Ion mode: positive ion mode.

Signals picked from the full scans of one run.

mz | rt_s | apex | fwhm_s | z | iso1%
605.549 | 363 | 6.7e3 | 68 | 1 | 41
229.139 | 363 | 3.9e3 | 7 | - | -
237.002 | 364 | 4.1e3 | 3 | - | -
233.080 | 364 | 2.1e3 | 3 | - | -
125.087 | 364 | 4.3e3 | 2 | - | -
760.587 | 364 | 3.9e3 | 3 | - | -
603.539 | 364 | 3.5e3 | 2 | - | -
249.918 | 364 | 2.6e3 | 28 | - | -
219.899 | 364 | 2.3e3 | 5 | - | -
330.336 | 364 | 8.5e3 | 3 | - | -
289.153 | 364 | 2.7e3 | 2 | - | -
577.515 | 364 | 2.3e3 | 8 | - | -
166.104 | 364 | 2.1e3 | 8 | - | -
61.008 | 365 | 8.1e3 | 187 | - | -
156.987 | 365 | 2.3e3 | 14 | - | -
266.247 | 366 | 2.7e3 | 3 | - | -
241.976 | 366 | 2.3e3 | 3 | - | -
266.250 | 366 | 2.7e3 | 3 | - | -
424.343 | 366 | 4.5e3 | 3 | 1 | 31
344.880 | 366 | 2.5e3 | 2 | - | -
278.027 | 366 | 2.4e3 | 3 | - | -
168.565 | 366 | 2.2e3 | 54 | - | -
236.999 | 367 | 4.3e3 | 6 | - | -
482.231 | 367 | 3.6e3 | 8 | 1 | 32
235.169 | 367 | 2.3e3 | 4 | - | -
298.346 | 367 | 2.4e3 | 3 | - | -
459.215 | 367 | 2.1e3 | 9 | - | -
236.073 | 367 | 2.1e3 | 3 | - | -
246.125 | 367 | 5.9e3 | 8 | - | -
760.578 | 367 | 4.1e3 | 5 | - | -
359.238 | 368 | 2.5e3 | 21 | - | -
216.086 | 368 | 2.4e3 | 10 | - | -
629.555 | 368 | 2.1e3 | 8 | - | -
282.907 | 368 | 4.0e3 | 3 | - | -
703.572 | 368 | 2.2e3 | 15 | - | -
229.142 | 368 | 4.3e3 | 7 | - | -
223.987 | 368 | 2.2e3 | 4 | - | -
272.933 | 369 | 7.1e3 | 4 | - | -
454.291 | 369 | 5.0e3 | 4 | - | -
476.289 | 369 | 2.3e3 | 4 | - | -
313.272 | 369 | 4.9e3 | 4 | - | -
257.979 | 369 | 2.6e3 | 5 | - | -
166.108 | 369 | 2.1e3 | 4 | - | -
246.129 | 370 | 5.9e3 | 2 | - | -
245.917 | 370 | 2.4e3 | 3 | - | -
462.297 | 370 | 1.1e4 | 3 | - | -
237.002 | 370 | 4.2e3 | 3 | - | -
518.319 | 370 | 8.8e3 | 3 | 1 | 26
580.293 | 370 | 4.1e3 | 3 | - | -
309.623 | 370 | 3.0e3 | 2 | 2 | 33
124.957 | 370 | 2.0e3 | 3 | - | -
282.903 | 370 | 4.1e3 | 9 | - | -
229.139 | 370 | 3.9e3 | 5 | - | -
126.991 | 371 | 5.2e3 | 31 | - | -
628.539 | 371 | 2.2e3 | 7 | - | -
218.148 | 372 | 3.7e3 | 3 | - | -
475.279 | 372 | 6.2e3 | 25 | - | -
332.332 | 372 | 3.3e3 | 3 | 1 | 25
278.024 | 372 | 2.4e3 | 3 | - | -
459.217 | 372 | 2.2e3 | 5 | - | -
255.945 | 373 | 1.1e4 | 13 | - | -
491.244 | 373 | 7.4e3 | 46 | - | -
225.914 | 373 | 4.7e3 | 4 | - | -
257.975 | 373 | 2.6e3 | 5 | - | -
216.086 | 373 | 2.4e3 | 10 | - | -
238.943 | 373 | 2.2e3 | 16 | - | -
441.207 | 373 | 2.0e3 | 6 | - | -
125.085 | 373 | 4.7e3 | 7 | - | -
425.241 | 373 | 2.5e3 | 35 | - | -
237.002 | 373 | 4.0e3 | 7 | - | -
266.932 | 373 | 2.2e3 | 12 | - | -
169.045 | 374 | 2.5e3 | 3 | - | -
148.086 | 374 | 2.5e3 | 66 | - | -
758.574 | 374 | 2.0e3 | 3 | - | -
217.104 | 374 | 4.8e3 | 46 | - | -
629.539 | 374 | 2.2e3 | 3 | 1 | 46
482.234 | 375 | 3.8e3 | 12 | 1 | 28
414.755 | 375 | 2.4e3 | 10 | - | -
580.355 | 375 | 2.3e3 | 3 | - | -
796.537 | 375 | 1.0e4 | 4 | 1 | 43
218.148 | 375 | 3.7e3 | 5 | - | -
176.554 | 375 | 3.0e3 | 11 | - | -
801.495 | 375 | 2.5e3 | 3 | 1 | 45
246.125 | 375 | 6.5e3 | 12 | - | -
546.354 | 375 | 3.0e3 | 4 | - | -
344.874 | 375 | 2.6e3 | 8 | - | -
413.266 | 375 | 2.7e3 | 21 | - | -
354.284 | 376 | 3.0e3 | 14 | - | -
255.013 | 376 | 2.5e3 | 3 | - | -
736.514 | 376 | 3.5e3 | 4 | 1 | 46
703.570 | 376 | 2.4e3 | 5 | - | -
357.260 | 376 | 8.9e3 | 3 | 1 | 21
492.242 | 376 | 7.5e3 | 4 | - | -
335.277 | 376 | 4.6e3 | 4 | - | -
291.253 | 376 | 2.9e3 | 3 | - | -
336.312 | 376 | 2.6e3 | 3 | - | -
476.273 | 377 | 1.1e4 | 3 | 1 | 25
729.413 | 377 | 3.9e3 | 4 | 1 | 40
169.046 | 377 | 2.6e3 | 3 | - | -
336.308 | 377 | 2.5e3 | 3 | - | -
215.924 | 377 | 2.0e3 | 2 | - | -
691.464 | 377 | 4.6e3 | 4 | - | -
449.196 | 377 | 5.4e3 | 3 | 1 | 20
366.335 | 377 | 3.8e3 | 3 | - | -
437.295 | 377 | 3.8e3 | 5 | - | -
786.598 | 377 | 2.7e3 | 21 | - | -
647.435 | 378 | 8.1e3 | 4 | - | -
664.724 | 378 | 5.3e3 | 3 | - | -
494.789 | 378 | 2.1e3 | 3 | - | -
692.487 | 378 | 6.0e3 | 4 | 1 | 44
685.387 | 378 | 5.6e3 | 4 | 1 | 41
177.955 | 378 | 5.1e3 | 38 | - | -
343.195 | 378 | 4.6e3 | 4 | 2 | 39
586.304 | 378 | 2.0e3 | 4 | - | -
359.244 | 378 | 2.0e3 | 4 | - | -
268.656 | 378 | 9.7e3 | 2 | - | -
534.295 | 378 | 7.2e3 | 3 | 1 | 29
459.242 | 378 | 6.0e3 | 2 | - | -
603.297 | 378 | 4.0e3 | 3 | - | -
289.177 | 378 | 4.0e3 | 5 | 2 | 44
496.854 | 378 | 3.2e3 | 2 | - | -
507.320 | 378 | 2.1e3 | 3 | 2 | 65
620.690 | 379 | 1.1e4 | 3 | - | -
648.463 | 379 | 8.8e3 | 4 | 1 | 33
641.363 | 379 | 7.8e3 | 4 | 1 | 35
301.633 | 379 | 7.2e3 | 4 | 2 | 38
318.117 | 379 | 4.1e3 | 4 | - | -
318.621 | 379 | 3.9e3 | 4 | 2 | 37
602.271 | 379 | 3.0e3 | 3 | - | -
374.188 | 379 | 2.8e3 | 4 | 2 | 40
665.259 | 379 | 2.6e3 | 4 | 1 | 48
460.268 | 379 | 2.4e3 | 23 | - | -
526.303 | 379 | 2.0e3 | 3 | - | -
564.316 | 379 | 5.5e3 | 3 | 1 | 42
321.183 | 379 | 5.2e3 | 4 | 2 | 33
310.635 | 379 | 2.2e3 | 3 | - | -
277.154 | 379 | 9.1e3 | 6 | - | -
402.357 | 380 | 8.1e3 | 3 | 1 | 24
146.981 | 380 | 3.5e3 | 2 | - | -
299.170 | 380 | 6.0e3 | 4 | 2 | 29
435.807 | 380 | 3.5e3 | 4 | - | -
234.040 | 380 | 3.2e3 | 18 | - | -
598.342 | 380 | 3.0e3 | 2 | - | -
523.359 | 381 | 3.7e3 | 4 | - | -
553.312 | 381 | 9.6e3 | 4 | 1 | 28
333.332 | 381 | 4.7e3 | 3 | - | -
236.999 | 381 | 3.7e3 | 5 | - | -
272.936 | 381 | 6.7e3 | 7 | - | -
437.202 | 381 | 5.2e3 | 5 | - | -
554.325 | 381 | 2.6e3 | 4 | - | -
509.289 | 382 | 7.4e3 | 5 | 1 | 27
488.585 | 382 | 5.5e3 | 3 | - | -
493.540 | 382 | 3.0e3 | 3 | - | -
215.924 | 382 | 2.4e3 | 6 | - | -
154.004 | 382 | 2.1e3 | 42 | - | -
255.945 | 382 | 9.6e3 | 12 | - | -
509.282 | 382 | 7.5e3 | 4 | 1 | 26
449.506 | 382 | 3.9e3 | 3 | - | -
546.361 | 382 | 2.5e3 | 3 | - | -
147.035 | 382 | 4.0e3 | 3 | - | -
377.207 | 382 | 4.0e3 | 5 | 1 | 30
227.127 | 382 | 3.2e3 | 3 | - | -
790.555 | 382 | 3.1e3 | 9 | - | -
121.065 | 382 | 2.8e3 | 5 | - | -
384.309 | 383 | 1.0e4 | 6 | 1 | 22
271.154 | 383 | 8.7e3 | 5 | - | -
405.467 | 383 | 5.9e3 | 3 | - | -
465.261 | 383 | 5.7e3 | 5 | - | -
356.279 | 383 | 5.2e3 | 5 | 1 | 25
463.260 | 383 | 4.1e3 | 6 | - | -
354.282 | 383 | 2.9e3 | 2 | - | -
124.963 | 383 | 2.5e3 | 3 | - | -
229.142 | 384 | 3.9e3 | 2 | - | -
441.206 | 384 | 2.1e3 | 11 | - | -
246.129 | 384 | 5.7e3 | 3 | - | -
146.979 | 385 | 3.2e3 | 2 | - | -
261.130 | 385 | 3.2e3 | 5 | - | -
266.935 | 385 | 2.2e3 | 3 | - | -
482.229 | 385 | 3.2e3 | 3 | - | -
284.330 | 385 | 1.1e4 | 3 | - | -
606.559 | 385 | 2.4e3 | 3 | - | -
278.024 | 385 | 2.3e3 | 2 | - | -
215.927 | 385 | 2.1e3 | 3 | - | -
359.238 | 385 | 2.1e3 | 7 | - | -
218.151 | 386 | 3.5e3 | 4 | - | -
257.975 | 386 | 2.5e3 | 10 | - | -
628.541 | 386 | 2.2e3 | 5 | - | -
216.086 | 386 | 2.2e3 | 1 | - | -
340.290 | 386 | 2.0e3 | 4 | - | -
475.213 | 386 | 1.0e4 | 3 | - | -
518.259 | 386 | 8.4e3 | 3 | 1 | 24
339.289 | 386 | 7.8e3 | 5 | 1 | 27
372.347 | 386 | 6.7e3 | 3 | 1 | 27
462.298 | 387 | 8.2e3 | 5 | - | -
169.044 | 387 | 2.4e3 | 3 | - | -
289.658 | 387 | 2.7e3 | 2 | - | -
478.280 | 387 | 2.2e3 | 3 | - | -
607.315 | 387 | 2.2e3 | 2 | - | -
499.297 | 388 | 3.5e3 | 3 | - | -
522.589 | 388 | 3.3e3 | 3 | - | -
